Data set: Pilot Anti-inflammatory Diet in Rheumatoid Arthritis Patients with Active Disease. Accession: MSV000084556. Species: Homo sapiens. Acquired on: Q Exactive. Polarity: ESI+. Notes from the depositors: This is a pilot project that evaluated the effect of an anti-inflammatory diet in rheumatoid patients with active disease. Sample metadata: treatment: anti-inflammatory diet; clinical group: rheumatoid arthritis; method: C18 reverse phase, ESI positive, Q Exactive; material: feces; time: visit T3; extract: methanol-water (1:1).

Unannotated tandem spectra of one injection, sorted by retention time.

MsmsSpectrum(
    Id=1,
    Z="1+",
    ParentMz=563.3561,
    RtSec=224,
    ions={70.066: 8, 72.081: 7, 83.086: 20, 86.097: 8, 108.081: 7, 124.911: 6, 126.092: 13, 128.071: 12, 129.102: 7, 168.102: 10, 180.102: 12, 248.038: 7, 268.247: 6, 336.216: 6, 420.228: 12, 432.502: 6, 563.359: 100}
)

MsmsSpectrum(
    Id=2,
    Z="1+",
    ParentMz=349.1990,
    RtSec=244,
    ions={55.055: 4, 79.067: 4, 86.097: 5, 88.911: 4, 93.071: 4, 95.086: 5, 137.858: 5, 161.099: 4, 164.108: 5, 171.117: 5, 206.118: 5, 224.128: 11, 228.995: 5, 308.113: 5, 331.189: 11, 331.227: 7, 349.199: 100}
)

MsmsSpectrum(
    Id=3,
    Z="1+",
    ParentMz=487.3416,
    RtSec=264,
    ions={76.076: 28, 81.070: 48, 95.086: 56, 105.070: 31, 107.086: 97, 109.102: 72, 111.081: 32, 119.086: 40, 121.101: 48, 133.102: 37, 147.117: 44, 159.117: 45, 171.117: 46, 173.133: 52, 175.149: 71, 177.165: 34, 187.148: 100, 189.164: 47, 199.148: 47, 235.169: 39, 309.172: 35, 310.122: 38, 352.172: 47, 423.330: 41, 427.737: 33}
)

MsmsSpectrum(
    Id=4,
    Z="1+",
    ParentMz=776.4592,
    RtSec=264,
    ions={55.055: 4, 74.000: 3, 86.097: 5, 114.918: 4, 120.081: 4, 126.091: 5, 148.115: 4, 178.087: 4, 180.102: 100, 197.812: 3, 299.176: 7, 300.857: 4, 303.171: 4, 305.187: 8, 307.959: 3, 353.836: 4, 359.197: 27, 427.722: 4, 484.280: 37, 716.746: 3}
)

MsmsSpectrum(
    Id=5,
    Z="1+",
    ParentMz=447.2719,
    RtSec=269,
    ions={67.996: 5, 91.055: 5, 113.096: 6, 126.092: 6, 132.976: 5, 147.117: 6, 271.210: 6, 333.903: 6, 345.728: 6, 411.291: 10, 429.301: 14, 447.271: 100}
)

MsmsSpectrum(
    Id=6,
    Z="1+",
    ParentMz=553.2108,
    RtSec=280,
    ions={133.101: 5, 186.797: 5, 187.829: 5, 402.111: 67, 418.180: 7, 423.113: 11, 510.157: 100, 511.167: 14, 553.211: 81}
)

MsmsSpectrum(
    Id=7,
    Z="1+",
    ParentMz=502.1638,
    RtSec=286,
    ions={67.055: 36, 89.024: 35, 93.070: 73, 95.086: 100, 105.070: 46, 107.086: 78, 119.086: 68, 121.101: 62, 154.878: 41, 159.117: 46, 161.133: 59, 173.132: 81, 175.149: 99, 176.152: 41, 189.164: 48, 199.149: 61, 205.122: 41, 217.159: 52, 229.124: 41, 229.156: 34, 247.132: 59, 437.306: 100, 438.313: 49, 455.313: 62}
)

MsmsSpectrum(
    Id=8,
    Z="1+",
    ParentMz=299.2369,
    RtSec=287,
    ions={55.055: 8, 57.071: 11, 67.055: 15, 71.086: 8, 81.034: 32, 81.070: 16, 83.086: 8, 93.070: 17, 95.086: 21, 105.070: 9, 107.086: 12, 109.102: 12, 117.070: 9, 121.101: 13, 131.086: 17, 133.101: 12, 135.117: 12, 143.085: 8, 145.101: 11, 147.117: 12, 149.096: 8, 149.132: 8, 159.117: 16, 161.133: 10, 169.101: 9, 171.116: 10, 173.133: 12, 185.132: 20, 187.112: 8, 197.132: 10, 199.149: 11, 217.195: 9, 225.164: 8, 255.210: 9, 281.227: 23, 299.235: 100}
)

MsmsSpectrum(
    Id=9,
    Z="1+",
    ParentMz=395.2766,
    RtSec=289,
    ions={51.898: 5, 71.086: 10, 79.055: 8, 81.034: 14, 81.070: 13, 83.086: 5, 95.050: 11, 95.085: 12, 99.045: 7, 99.081: 7, 101.061: 9, 107.086: 8, 109.102: 11, 118.051: 5, 119.086: 8, 131.085: 5, 133.101: 9, 142.103: 5, 143.070: 9, 147.117: 6, 155.071: 14, 159.116: 7, 165.128: 5, 309.169: 9, 317.248: 15, 395.277: 100}
)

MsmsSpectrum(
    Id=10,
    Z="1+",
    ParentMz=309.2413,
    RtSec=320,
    ions={55.055: 9, 57.071: 2, 67.055: 44, 69.034: 1, 69.071: 12, 71.050: 4, 79.055: 18, 81.071: 49, 83.086: 11, 85.066: 1, 91.055: 8, 93.070: 32, 95.050: 2, 95.086: 59, 97.065: 3, 97.102: 4, 105.070: 5, 107.086: 20, 109.102: 21, 111.118: 2, 119.086: 6, 121.101: 16, 123.117: 5, 133.101: 5, 135.117: 18, 147.117: 4, 149.133: 10, 161.133: 3, 163.148: 2, 175.149: 2, 189.165: 2, 231.211: 2, 249.220: 5, 267.232: 3, 291.233: 2, 309.240: 100}
)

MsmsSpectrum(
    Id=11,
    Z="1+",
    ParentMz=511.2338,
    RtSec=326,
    ions={59.050: 18, 72.045: 8, 81.034: 8, 81.071: 7, 83.086: 7, 86.097: 11, 132.102: 15, 143.118: 6, 154.103: 6, 346.864: 8, 368.374: 7, 452.218: 8, 511.233: 100}
)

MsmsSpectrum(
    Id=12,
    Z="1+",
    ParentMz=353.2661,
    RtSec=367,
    ions={65.952: 3, 71.905: 3, 81.071: 3, 95.086: 7, 109.101: 5, 169.016: 6, 187.026: 6, 193.017: 5, 209.046: 4, 246.294: 5, 311.116: 12, 339.811: 5, 353.266: 100}
)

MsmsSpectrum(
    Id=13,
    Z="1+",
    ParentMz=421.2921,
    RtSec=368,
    ions={73.043: 5, 81.071: 6, 82.945: 7, 89.060: 10, 125.021: 11, 212.819: 7, 297.808: 7, 403.282: 14, 421.291: 100}
)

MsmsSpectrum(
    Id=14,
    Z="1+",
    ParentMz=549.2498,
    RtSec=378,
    ions={304.840: 1, 338.846: 1, 419.181: 1, 419.229: 1, 420.230: 3, 421.239: 10, 433.199: 5, 447.218: 3, 448.221: 1, 449.227: 1, 449.278: 1, 461.196: 3, 475.206: 1, 476.219: 2, 493.260: 9, 503.244: 2, 520.373: 1, 521.255: 27, 531.242: 1, 549.250: 100}
)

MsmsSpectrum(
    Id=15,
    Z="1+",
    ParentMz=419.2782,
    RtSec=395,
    ions={77.018: 2, 79.919: 2, 85.039: 2, 85.916: 2, 95.086: 2, 125.021: 21, 133.112: 2, 186.084: 2, 272.953: 2, 359.256: 9, 377.267: 4, 378.269: 23, 419.277: 100}
)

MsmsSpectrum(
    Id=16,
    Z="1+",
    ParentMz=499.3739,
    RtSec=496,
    ions={51.972: 4, 133.024: 100, 172.827: 4, 191.884: 5, 291.782: 5, 309.157: 12, 350.212: 5, 499.374: 66}
)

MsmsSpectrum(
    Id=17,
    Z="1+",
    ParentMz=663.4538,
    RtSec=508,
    ions={57.071: 17, 327.078: 24, 383.141: 38, 439.203: 55, 495.266: 100, 551.329: 42, 607.389: 15, 663.451: 2}
)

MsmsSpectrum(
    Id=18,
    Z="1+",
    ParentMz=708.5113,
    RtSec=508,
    ions={57.071: 16, 59.050: 3, 63.011: 3, 86.951: 3, 210.967: 4, 255.119: 4, 297.353: 4, 309.136: 8, 324.333: 4, 327.079: 9, 383.141: 35, 439.204: 64, 495.266: 100, 551.329: 41, 607.393: 34, 663.453: 15}
)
